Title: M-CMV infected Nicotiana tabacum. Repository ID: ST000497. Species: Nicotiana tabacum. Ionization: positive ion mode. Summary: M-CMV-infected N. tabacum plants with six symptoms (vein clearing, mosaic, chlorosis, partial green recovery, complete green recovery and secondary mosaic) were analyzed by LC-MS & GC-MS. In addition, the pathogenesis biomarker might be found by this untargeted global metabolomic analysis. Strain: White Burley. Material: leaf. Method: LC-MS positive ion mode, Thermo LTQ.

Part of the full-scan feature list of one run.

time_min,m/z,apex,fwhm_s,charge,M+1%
0.02,154.1,7.4e4,2,-,-
0.02,179.0,5.1e4,2,-,-
0.02,296.9,2.2e4,2,-,-
0.02,264.9,1.6e4,2,-,-
0.23,295.8,2.1e4,14,-,-
0.35,303.5,1.4e4,10,-,-
0.52,659.4,1.5e4,3,1,45
0.52,436.3,1.3e4,5,-,-
0.53,402.8,4.7e4,4,-,-
0.53,415.1,4.6e4,5,-,-
0.53,348.9,3.8e4,5,-,-
0.53,332.6,2.8e4,4,-,-
0.53,483.0,2.6e4,5,-,-
0.53,791.8,2.5e4,3,-,-
0.53,434.0,2.3e4,5,-,-
0.53,212.2,2.2e4,5,-,-
0.53,673.1,2.2e4,5,-,-
0.53,439.4,2.0e4,3,-,-
0.53,578.0,1.9e4,1,-,-
0.53,510.2,1.8e4,5,-,-
0.53,411.1,1.7e4,4,-,-
0.53,278.0,1.7e4,4,-,-
0.53,532.1,1.6e4,4,-,-
0.53,360.4,1.6e4,7,-,-
0.53,809.6,1.5e4,3,-,-
0.53,598.1,1.4e4,3,-,-
0.53,681.5,1.4e4,4,-,-
0.53,216.9,3.6e4,5,-,-
0.53,471.8,2.5e4,4,-,-
0.53,438.4,2.4e4,3,-,-
0.53,302.6,2.1e4,3,-,-
0.53,712.2,2.1e4,2,-,-
0.53,714.9,2.0e4,5,1,55
0.53,717.0,1.9e4,5,-,-
0.53,793.9,1.8e4,2,-,-
0.53,625.2,1.7e4,4,-,-
0.53,616.2,1.7e4,1,-,-
0.53,710.4,1.7e4,3,-,-
0.53,497.5,1.6e4,4,-,-
0.53,527.7,1.6e4,4,-,-
0.53,889.7,1.5e4,4,-,-
0.53,521.3,1.4e4,5,-,-
0.53,335.2,1.3e4,3,-,-
0.54,416.7,5.6e4,3,-,-
0.54,401.8,5.2e4,4,-,-
0.54,348.3,4.9e4,3,-,-
0.54,260.9,4.7e4,3,-,-
0.54,515.9,3.9e4,4,-,-
0.54,423.5,3.8e4,2,-,-
0.54,276.8,3.4e4,4,-,-
0.54,601.1,3.3e4,5,-,-
0.54,557.2,3.2e4,3,-,-
0.54,417.5,3.1e4,4,-,-
0.54,558.1,3.0e4,4,-,-
0.54,812.9,2.8e4,4,-,-
0.54,707.0,2.8e4,3,-,-
0.54,830.2,2.7e4,4,-,-
0.54,629.0,2.6e4,5,-,-
0.54,489.0,2.5e4,1,-,-
0.54,346.2,2.4e4,4,-,-
0.54,573.2,2.3e4,5,-,-
0.54,615.1,2.3e4,5,-,-
0.54,492.7,2.3e4,4,-,-
0.54,437.5,2.3e4,4,-,-
0.54,500.2,2.2e4,4,-,-
0.54,418.8,2.2e4,5,-,-
0.54,274.0,2.1e4,4,-,-
0.54,288.8,2.0e4,3,-,-
0.54,654.7,1.9e4,4,-,-
0.54,466.9,1.9e4,5,-,-
0.54,935.1,1.8e4,4,-,-
0.54,486.2,1.8e4,5,-,-
0.54,552.0,1.6e4,5,-,-
0.54,879.8,1.4e4,2,-,-
0.54,368.5,1.3e4,4,-,-
0.55,400.2,4.7e4,2,-,-
0.55,415.7,4.5e4,3,-,-
0.55,117.1,4.1e4,5,-,-
0.55,529.2,3.9e4,3,-,-
0.55,537.0,3.8e4,4,-,-
0.55,559.0,3.3e4,4,1,47
0.55,751.1,3.2e4,2,-,-
0.55,414.6,3.1e4,5,-,-
0.55,547.8,3.1e4,4,-,-
0.55,161.0,2.9e4,5,-,-
0.55,265.0,2.7e4,3,-,-
0.55,691.3,2.6e4,2,-,-
0.55,651.8,2.6e4,3,-,-
0.55,575.5,2.5e4,3,-,-
0.55,495.8,2.5e4,5,-,-
0.55,205.9,2.5e4,4,-,-
0.55,741.1,2.4e4,3,1,61
0.55,474.4,2.4e4,4,-,-
0.55,659.9,2.3e4,2,1,30
0.55,906.1,2.2e4,3,-,-
0.55,331.8,2.1e4,3,-,-
0.55,611.2,2.1e4,2,-,-
0.55,728.6,2.1e4,3,-,-
0.55,288.0,2.1e4,5,-,-
0.55,429.0,2.0e4,4,-,-
0.55,361.3,1.9e4,5,-,-
0.55,922.8,1.9e4,2,-,-
0.55,816.3,1.9e4,3,-,-
0.55,750.0,1.9e4,4,-,-
0.55,743.6,1.9e4,4,-,-
0.55,656.5,1.8e4,3,-,-
0.55,580.1,1.7e4,4,-,-
0.55,372.2,1.7e4,4,-,-
0.55,735.0,1.6e4,3,-,-
0.55,231.0,1.6e4,4,-,-
0.55,142.2,1.6e4,4,-,-
0.55,748.1,1.4e4,4,-,-
0.55,387.5,1.4e4,4,-,-
0.55,453.4,1.4e4,2,-,-
0.55,986.5,1.4e4,3,-,-
0.55,777.7,1.3e4,2,-,-
0.55,177.9,6.4e4,5,-,-
0.55,250.8,5.5e4,3,-,-
0.55,194.1,5.4e4,4,-,-
0.55,177.0,4.9e4,5,-,-
0.55,263.9,4.4e4,3,-,-
0.55,514.8,3.4e4,4,-,-
0.55,347.2,2.9e4,4,-,-
0.55,403.7,2.9e4,5,-,-
0.55,364.3,2.8e4,4,-,-
0.55,517.1,2.8e4,3,-,-
0.55,608.9,2.7e4,4,-,-
0.55,305.9,2.5e4,3,-,-
0.55,267.0,2.4e4,2,-,-
0.55,550.8,2.2e4,6,-,-
0.55,807.9,2.1e4,4,-,-
0.55,567.2,2.1e4,3,1,58
0.55,799.0,2.0e4,3,-,-
0.55,501.7,1.9e4,5,-,-
0.55,254.2,1.8e4,2,-,-
0.55,392.2,1.8e4,5,-,-
0.55,499.0,1.8e4,4,-,-
0.55,290.5,1.7e4,4,-,-
0.55,561.2,1.6e4,3,-,-
0.55,256.2,1.6e4,5,-,-
0.55,318.1,1.5e4,6,-,-
0.55,756.9,1.5e4,4,-,-
0.55,549.6,1.5e4,6,-,-
0.55,730.0,1.3e4,5,-,-
0.55,645.7,1.3e4,4,-,-
0.56,134.1,6.7e4,3,-,-
0.56,400.7,6.5e4,5,-,-
0.56,192.9,5.5e4,5,-,-
0.56,514.0,5.1e4,3,-,-
0.56,488.2,4.5e4,3,-,-
0.56,159.9,4.4e4,4,-,-
0.56,529.8,4.4e4,4,1,51
0.56,513.0,4.4e4,5,-,-
0.56,249.9,4.3e4,5,-,-
0.56,487.0,4.0e4,5,-,-
0.56,701.7,4.0e4,3,-,-
0.56,515.1,4.0e4,5,-,-
0.56,571.9,3.5e4,3,-,-
0.56,258.3,3.3e4,3,-,-
0.56,627.1,3.2e4,4,1,44
0.56,552.7,3.2e4,3,-,-
0.56,156.1,3.0e4,5,-,-
0.56,643.1,2.9e4,3,-,-
0.56,445.0,2.8e4,5,-,-
0.56,899.3,2.8e4,4,-,-
0.56,536.1,2.7e4,5,-,-
0.56,541.3,2.7e4,3,-,-
0.56,427.2,2.7e4,2,-,-
0.56,687.0,2.7e4,2,-,-
0.56,677.9,2.7e4,3,-,-
0.56,526.0,2.6e4,4,-,-
0.56,745.8,2.6e4,3,1,53
0.56,954.9,2.6e4,3,-,-
0.56,554.7,2.5e4,5,1,47
0.56,613.9,2.5e4,5,-,-
0.56,737.2,2.5e4,4,-,-
0.56,715.5,2.5e4,2,-,-
0.56,645.1,2.4e4,3,-,-
0.56,522.3,2.4e4,3,-,-
0.56,594.2,2.4e4,3,-,-
0.56,655.9,2.4e4,5,-,-
0.56,607.6,2.4e4,4,-,-
0.56,720.1,2.3e4,3,-,-
0.56,431.6,2.3e4,5,-,-
0.56,700.2,2.1e4,3,-,-
0.56,375.6,2.1e4,2,-,-
0.56,853.2,2.1e4,4,-,-
0.56,457.8,2.1e4,4,-,-
0.56,501.2,2.0e4,2,-,-
0.56,789.9,2.0e4,4,-,-
0.56,404.5,2.0e4,6,-,-
0.56,319.7,2.0e4,3,-,-
0.56,690.0,2.0e4,2,-,-
0.56,260.1,1.8e4,3,-,-
0.56,583.4,1.8e4,5,-,-
0.56,505.1,1.7e4,3,-,-
0.56,683.1,1.7e4,3,-,-
0.56,498.2,1.7e4,5,-,-
0.56,802.3,1.6e4,4,-,-
0.56,595.5,1.6e4,5,-,-
0.56,665.1,1.6e4,6,-,-
0.56,509.1,1.5e4,5,-,-
0.56,546.8,1.5e4,4,-,-
0.56,392.7,1.4e4,4,-,-
0.56,722.8,1.4e4,4,-,-
0.56,638.1,1.3e4,7,-,-
0.57,120.1,7.0e4,4,-,-
0.57,305.0,4.6e4,5,-,-
0.57,148.2,4.3e4,4,-,-
0.57,432.8,3.1e4,1,-,-
0.57,586.4,2.9e4,2,1,50
0.57,524.9,2.8e4,2,-,-
0.57,472.6,2.7e4,3,-,-
0.57,603.2,2.7e4,3,-,-
0.57,252.9,2.6e4,5,-,-
0.57,443.0,2.5e4,2,-,-
0.57,424.5,2.5e4,4,-,-
0.57,212.9,2.5e4,3,-,-
0.57,599.9,2.4e4,3,-,-
0.57,689.6,2.3e4,5,-,-
0.57,640.4,2.3e4,5,-,-
0.57,518.0,2.2e4,4,-,-
0.57,464.8,2.1e4,2,-,-
0.57,538.0,2.0e4,6,-,-
0.57,563.0,2.0e4,3,-,-
0.57,994.7,1.9e4,3,-,-
0.57,530.2,1.9e4,5,-,-
0.57,255.0,1.8e4,7,-,-
0.57,609.8,1.7e4,3,-,-
0.57,646.9,1.6e4,5,-,-
0.57,860.2,1.6e4,5,-,-
0.57,711.1,1.6e4,5,-,-
0.57,713.7,1.6e4,3,-,-
0.57,479.7,1.5e4,2,-,-
0.57,276.0,1.5e4,2,-,-
0.57,670.4,1.5e4,3,-,-
0.57,579.2,1.4e4,2,-,-
0.57,692.7,1.3e4,7,-,-
0.57,624.1,1.3e4,5,-,-
0.57,532.9,1.3e4,3,-,-
0.57,784.8,1.3e4,5,-,-
0.57,430.1,3.1e4,5,-,-
0.57,417.9,2.9e4,4,-,-
0.57,598.7,2.8e4,2,-,-
0.57,838.4,2.8e4,3,-,-
0.57,704.5,2.6e4,1,-,-
0.57,431.0,2.6e4,5,-,-
0.57,262.1,2.5e4,4,-,-
0.57,773.3,2.5e4,4,-,-
0.57,333.6,2.1e4,3,-,-
0.57,581.7,2.1e4,2,-,-
0.57,516.7,1.7e4,4,-,-
0.57,362.7,1.6e4,2,-,-
0.57,804.9,1.6e4,6,-,-
0.57,675.1,1.5e4,3,-,-
0.57,787.1,1.5e4,4,-,-
0.57,382.2,1.4e4,4,-,-
0.57,410.7,1.4e4,3,-,-
0.58,523.8,1.6e4,3,-,-
0.59,284.8,4.6e4,2,-,-
0.59,300.9,2.1e4,4,-,-
0.59,285.9,2.1e4,2,-,-
0.59,566.9,1.4e4,2,-,-
0.59,720.8,1.4e4,4,-,-
0.59,439.0,1.3e4,4,-,-
0.59,520.8,4.7e4,2,1,43
0.59,351.0,3.9e4,2,1,28
0.59,173.0,3.5e4,3,-,-
0.59,187.0,3.3e4,7,-,-
0.59,171.9,2.9e4,2,-,-
0.59,437.1,2.5e4,5,-,-
0.59,450.9,2.4e4,6,-,-
0.59,325.2,2.3e4,2,-,-
0.59,564.8,2.1e4,2,-,-
0.59,650.8,1.4e4,2,-,-
0.60,518.8,7.0e4,2,1,52
0.60,604.8,3.5e4,2,-,-
0.60,239.0,3.2e4,3,-,-
0.60,434.9,2.5e4,2,-,-
0.60,298.8,2.4e4,2,-,-
0.60,702.8,2.3e4,2,-,-
0.60,285.0,2.2e4,2,-,-
0.60,522.9,2.0e4,7,-,-
0.60,353.1,1.9e4,6,-,-
0.60,774.7,1.3e4,4,-,-
0.61,323.0,6.3e4,2,1,23
0.61,406.9,6.0e4,2,-,-
0.61,658.8,4.1e4,2,-,-
0.61,602.8,4.1e4,2,-,-
0.61,770.6,3.6e4,4,1,30
0.61,337.0,3.4e4,2,-,-
0.61,686.6,3.2e4,1,1,55
0.61,208.3,3.1e4,2,-,-
0.61,504.8,3.0e4,1,-,-
0.61,688.7,3.0e4,4,-,-
0.61,420.9,2.2e4,2,-,-
0.61,726.7,2.2e4,2,-,-
0.61,472.9,2.1e4,2,-,-
0.61,690.8,2.1e4,2,-,-
0.61,772.6,2.1e4,2,-,-
0.61,556.8,2.0e4,2,-,-
0.61,694.9,1.8e4,1,-,-
0.61,408.9,1.8e4,2,-,-
0.61,642.7,1.7e4,3,-,-
0.61,823.9,1.5e4,5,-,-
0.61,808.0,1.5e4,4,1,61
0.61,492.8,1.4e4,2,-,-
0.61,904.0,1.3e4,4,-,-
0.62,656.7,7.1e4,2,1,37
0.62,574.7,6.2e4,2,-,-
0.62,490.8,5.6e4,2,-,-
0.62,658.6,4.4e4,2,-,-
0.62,740.7,3.9e4,2,1,67
0.62,742.6,3.2e4,3,-,-
0.62,824.6,3.1e4,2,-,-
0.62,756.5,2.6e4,3,-,-
0.62,640.9,2.3e4,2,-,-
0.62,708.7,2.1e4,3,-,-
0.62,558.7,2.0e4,2,-,-
0.62,724.8,1.9e4,3,-,-
0.62,810.6,1.8e4,5,-,-
0.62,910.5,1.7e4,3,-,-
0.62,744.6,1.7e4,7,-,-
0.62,938.7,1.7e4,2,-,-
0.62,86.9,1.6e4,5,-,-
0.62,769.6,1.5e4,3,-,-
0.62,422.8,1.5e4,3,-,-
0.62,684.5,1.4e4,3,-,-
0.62,827.5,1.3e4,1,-,-
0.62,510.8,5.2e4,2,-,-
0.62,343.0,3.7e4,5,-,-
0.62,670.8,2.4e4,5,1,55
0.62,939.3,2.3e4,2,-,-
0.62,277.0,2.3e4,2,-,-
0.62,576.9,2.1e4,2,-,-
0.62,810.2,2.1e4,4,-,-
0.62,768.6,1.7e4,3,-,-
0.62,829.5,1.3e4,3,-,-
0.63,191.0,7.5e4,3,-,-
0.63,358.9,7.1e4,2,-,-
0.63,878.4,6.0e4,2,1,64
0.63,880.5,5.1e4,2,1,40
0.63,694.5,4.4e4,2,1,45
0.63,295.0,3.2e4,3,-,-
0.63,709.9,3.2e4,3,-,-
0.63,780.6,3.1e4,2,-,-
0.63,669.6,2.7e4,2,-,-
0.63,754.9,2.6e4,3,-,-
0.63,360.9,2.6e4,4,-,-
0.63,882.5,2.3e4,1,-,-
0.63,713.8,2.2e4,2,-,-
0.63,839.2,1.9e4,3,-,-
0.63,596.8,1.8e4,3,-,-
0.63,926.6,1.8e4,3,-,-
0.63,764.5,1.7e4,2,-,-
0.63,840.3,1.7e4,4,-,-
0.63,970.2,1.6e4,4,-,-
0.63,578.6,1.4e4,2,-,-
0.63,830.6,1.4e4,2,-,-
0.63,916.5,1.4e4,3,-,-
0.63,989.6,1.3e4,2,-,-
0.63,716.7,7.3e4,2,-,-
0.63,630.6,6.3e4,2,-,-
0.63,610.6,6.3e4,2,-,-
0.63,632.7,5.6e4,1,-,-
0.63,442.9,5.6e4,3,-,-
0.63,548.8,4.7e4,2,-,-
0.63,714.7,4.5e4,2,1,37
0.63,528.8,4.2e4,2,-,-
0.63,342.7,4.0e4,3,-,-
0.63,778.5,3.9e4,2,-,-
0.63,296.9,3.7e4,2,-,-
0.63,800.6,3.7e4,2,1,51
0.63,258.9,3.6e4,2,-,-
0.63,798.5,3.3e4,2,1,60
0.63,612.7,3.2e4,2,-,-
0.63,680.6,3.2e4,1,-,-
0.63,718.6,3.0e4,2,-,-
0.63,753.6,3.0e4,2,-,-
0.63,802.6,3.0e4,2,1,34
0.63,426.8,2.8e4,2,-,-
0.63,444.9,2.6e4,2,-,-
0.63,762.5,2.5e4,3,-,-
0.63,886.5,2.5e4,2,-,-
0.63,877.8,2.4e4,2,-,-
0.63,383.0,2.3e4,2,-,-
0.63,752.6,2.3e4,2,-,-
0.63,782.6,2.1e4,3,-,-
0.63,634.8,1.9e4,4,-,-
0.63,832.7,1.9e4,2,-,-
0.63,668.4,1.8e4,3,-,-
0.63,746.9,1.8e4,3,-,-
0.63,840.8,1.7e4,3,1,70
0.63,758.8,1.7e4,3,-,-
0.63,587.9,1.7e4,4,-,-
0.63,669.0,1.7e4,2,-,-
0.63,587.3,1.5e4,3,-,-
0.63,718.0,1.4e4,6,-,-
0.63,700.8,1.4e4,3,-,-
0.63,834.4,1.4e4,3,-,-
